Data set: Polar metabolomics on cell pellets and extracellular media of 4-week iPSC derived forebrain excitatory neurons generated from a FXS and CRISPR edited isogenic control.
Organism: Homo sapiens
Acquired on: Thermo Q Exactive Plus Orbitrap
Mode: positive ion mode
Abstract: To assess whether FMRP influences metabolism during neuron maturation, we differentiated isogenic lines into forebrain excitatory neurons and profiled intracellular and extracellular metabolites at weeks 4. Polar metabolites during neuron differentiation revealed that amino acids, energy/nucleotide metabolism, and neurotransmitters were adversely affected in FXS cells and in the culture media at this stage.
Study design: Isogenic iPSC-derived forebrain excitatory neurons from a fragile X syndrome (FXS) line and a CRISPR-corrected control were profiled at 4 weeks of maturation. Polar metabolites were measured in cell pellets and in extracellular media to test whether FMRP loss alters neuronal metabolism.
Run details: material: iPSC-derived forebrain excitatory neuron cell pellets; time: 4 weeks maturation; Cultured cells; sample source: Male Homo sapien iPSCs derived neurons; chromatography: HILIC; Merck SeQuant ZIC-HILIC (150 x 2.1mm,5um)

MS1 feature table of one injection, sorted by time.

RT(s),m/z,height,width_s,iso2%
356,162.103,4.9e4,22,-
356,481.108,4.7e4,9,-
356,183.113,4.4e4,6,-
356,125.090,3.7e4,22,-
358,111.056,5.0e5,168,-
358,266.074,3.3e5,16,-
358,176.092,9.2e4,39,-
358,194.103,7.1e4,19,-
358,478.050,6.3e4,14,-
358,168.066,6.1e4,23,-
358,113.091,5.5e4,26,-
359,269.066,9.8e4,14,-
359,484.058,9.7e4,12,-
359,141.051,4.8e4,17,-
361,282.048,7.0e4,16,-
361,72.045,6.4e4,35,-
361,223.169,4.7e4,7,-
362,252.144,1.1e5,48,-
362,135.117,4.1e4,12,-
364,144.982,5.9e5,179,-
364,110.060,1.2e5,42,-
364,89.071,1.0e5,50,-
364,388.342,1.0e5,46,-
364,124.041,9.9e4,32,-
364,97.040,9.8e4,45,-
364,339.264,8.0e4,33,-
364,708.511,7.1e4,39,-
364,137.984,5.2e4,17,-
364,112.059,4.2e4,19,-
364,240.143,4.1e4,13,-
364,324.217,3.7e4,9,-
364,275.091,3.5e4,9,-
364,133.064,3.4e4,12,-
365,145.134,1.1e5,45,-
365,167.154,1.1e5,39,-
365,97.992,9.9e4,33,-
365,166.065,8.2e4,40,-
365,122.007,7.3e4,16,-
365,186.944,6.9e4,13,-
365,150.128,4.4e4,13,-
366,139.098,8.1e4,42,-
366,212.033,7.6e4,17,-
366,234.918,7.5e4,15,-
366,120.973,7.2e4,9,-
366,155.093,5.9e4,22,-
366,160.902,4.7e4,13,-
366,166.046,4.5e4,13,-
366,200.237,4.5e4,13,-
366,187.144,4.4e4,12,-
366,223.154,4.3e4,16,-
368,144.928,2.9e5,17,-
368,187.108,2.7e5,26,-
368,99.092,1.5e5,46,-
368,168.946,6.2e4,13,-
368,78.956,6.0e4,13,-
368,165.068,5.8e4,26,-
368,296.052,4.2e4,9,-
368,186.222,3.7e4,10,-
369,152.057,4.6e5,14,-
369,107.061,3.5e5,62,-
369,179.093,9.9e4,46,-
369,105.045,8.8e4,6,-
369,136.112,5.7e4,19,-
369,281.113,5.1e4,16,-
371,174.039,3.0e5,14,-
371,190.013,9.1e4,10,-
371,220.041,8.7e4,9,-
371,114.128,8.5e4,48,-
371,405.200,6.8e4,23,-
371,203.139,6.7e4,16,-
371,165.113,5.9e4,39,-
371,130.098,5.0e4,16,-
371,74.099,4.8e4,7,-
371,256.059,4.6e4,15,-
371,186.961,3.2e4,12,-
372,221.075,1.5e5,12,-
372,328.296,4.2e4,17,-
374,267.174,4.5e5,49,-
374,115.087,3.3e5,48,-
374,202.043,2.3e5,14,-
374,284.197,1.7e5,39,-
374,154.134,1.6e5,16,-
374,112.095,1.1e5,45,-
374,150.077,1.1e5,23,-
374,302.123,8.6e4,19,-
374,284.207,6.2e4,30,-
374,209.154,4.3e4,16,-
374,220.083,3.8e4,7,-
374,87.045,3.8e4,14,-
375,123.103,5.8e5,6,-
375,229.118,3.4e5,19,-
375,119.085,1.9e5,10,-
375,185.165,1.8e5,22,-
375,193.134,1.3e5,48,-
375,168.138,1.1e5,43,-
375,112.076,1.1e5,48,-
375,341.104,9.3e4,10,-
375,163.133,8.6e4,43,-
375,84.056,8.0e4,45,-
375,220.133,7.9e4,42,-
